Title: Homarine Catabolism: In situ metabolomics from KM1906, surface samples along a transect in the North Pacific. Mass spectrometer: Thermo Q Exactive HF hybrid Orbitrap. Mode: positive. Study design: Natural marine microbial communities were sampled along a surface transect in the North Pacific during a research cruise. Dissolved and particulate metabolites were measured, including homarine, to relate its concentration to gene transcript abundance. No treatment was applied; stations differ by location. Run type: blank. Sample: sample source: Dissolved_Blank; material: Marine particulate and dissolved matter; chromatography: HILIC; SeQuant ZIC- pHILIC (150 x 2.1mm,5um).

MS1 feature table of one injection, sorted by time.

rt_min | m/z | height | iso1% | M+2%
21.75 | 280.899 | 2.9e4 | - | -
21.78 | 311.945 | 1.8e4 | - | -
21.78 | 480.859 | 1.6e4 | - | -
21.78 | 180.940 | 1.5e4 | - | -
21.80 | 248.185 | 1.7e4 | - | -
21.80 | 197.154 | 1.5e4 | - | -
21.80 | 195.138 | 1.4e4 | - | -
21.81 | 242.907 | 5.1e4 | - | -
21.81 | 120.972 | 5.1e4 | - | -
21.81 | 198.001 | 2.3e4 | - | -
21.81 | 380.900 | 2.2e4 | - | -
21.81 | 166.064 | 2.1e4 | - | -
21.81 | 226.904 | 2.0e4 | - | -
21.81 | 335.978 | 1.8e4 | - | -
21.81 | 146.926 | 1.5e4 | - | -
21.83 | 313.996 | 2.0e4 | - | -
21.83 | 91.030 | 1.9e4 | - | -
21.86 | 77.039 | 4.6e4 | - | -
21.86 | 233.967 | 1.4e4 | - | -
21.88 | 186.912 | 3.6e4 | - | -
21.88 | 124.042 | 2.2e4 | - | -
21.88 | 173.081 | 1.5e4 | - | -
21.89 | 479.863 | 1.5e4 | - | -
21.89 | 280.911 | 1.5e4 | - | -
21.91 | 143.040 | 7.4e4 | - | -
21.92 | 202.933 | 3.2e4 | - | -
21.92 | 218.984 | 1.5e4 | - | -
21.94 | 203.956 | 8.8e4 | - | -
21.94 | 300.885 | 7.4e4 | - | -
21.94 | 268.893 | 7.3e4 | - | -
